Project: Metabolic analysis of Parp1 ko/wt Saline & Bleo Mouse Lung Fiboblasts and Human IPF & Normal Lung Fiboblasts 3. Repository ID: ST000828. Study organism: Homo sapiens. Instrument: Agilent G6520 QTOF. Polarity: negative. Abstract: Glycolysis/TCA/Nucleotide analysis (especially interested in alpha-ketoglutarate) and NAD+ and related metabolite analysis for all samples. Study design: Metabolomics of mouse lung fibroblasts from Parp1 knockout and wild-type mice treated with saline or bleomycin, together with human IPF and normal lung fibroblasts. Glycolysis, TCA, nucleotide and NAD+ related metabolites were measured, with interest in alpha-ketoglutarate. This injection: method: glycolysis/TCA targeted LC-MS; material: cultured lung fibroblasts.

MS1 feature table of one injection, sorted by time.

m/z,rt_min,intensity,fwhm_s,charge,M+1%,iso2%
551.172,6.11,2.8e3,71,-,-,-
539.182,6.11,2.5e3,33,1,34,-
150.040,6.11,2.1e3,15,-,-,-
282.248,6.11,1.1e3,43,-,-,-
796.268,6.11,8.3e2,13,1,63,-
185.152,6.11,7.8e2,9,-,-,-
341.104,6.13,9.1e2,8,-,-,-
1031.016,6.13,8.6e2,120,-,-,-
414.095,6.13,7.1e2,34,-,-,-
993.372,6.13,6.9e2,18,-,-,-
796.022,6.14,8.6e2,69,-,-,-
483.275,6.14,7.1e2,6,-,-,-
279.231,6.16,1.7e3,7,-,-,-
244.085,6.16,1.7e3,22,-,-,-
335.221,6.16,1.2e3,5,-,-,-
305.019,6.16,8.7e2,64,-,-,-
552.175,6.16,7.0e2,20,-,-,-
269.245,6.18,8.8e2,19,-,-,-
635.192,6.18,7.3e2,46,-,-,-
223.134,6.18,7.0e2,10,-,-,-
378.089,6.19,1.4e3,44,-,-,-
371.163,6.19,1.3e3,13,-,-,-
221.121,6.19,9.9e2,19,-,-,-
623.104,6.19,8.7e2,45,-,-,-
636.184,6.21,1.5e3,54,-,-,-
320.060,6.21,8.3e2,9,-,-,-
235.180,6.21,7.1e2,7,-,-,-
116.971,6.23,1.5e3,47,-,-,-
176.045,6.23,1.3e3,7,-,-,-
199.169,6.23,1.1e3,18,-,-,-
373.163,6.23,9.9e2,10,-,-,-
150.041,6.24,2.1e3,31,-,-,-
151.051,6.24,7.4e2,17,-,-,-
469.104,6.26,1.7e3,21,-,-,-
221.117,6.26,7.6e2,29,-,-,-
715.973,6.29,1.1e3,46,-,-,-
625.101,6.29,8.0e2,67,-,-,-
968.996,6.29,7.7e2,63,-,-,-
891.295,6.29,7.4e2,13,1,44,-
832.267,6.31,1.2e3,43,-,-,-
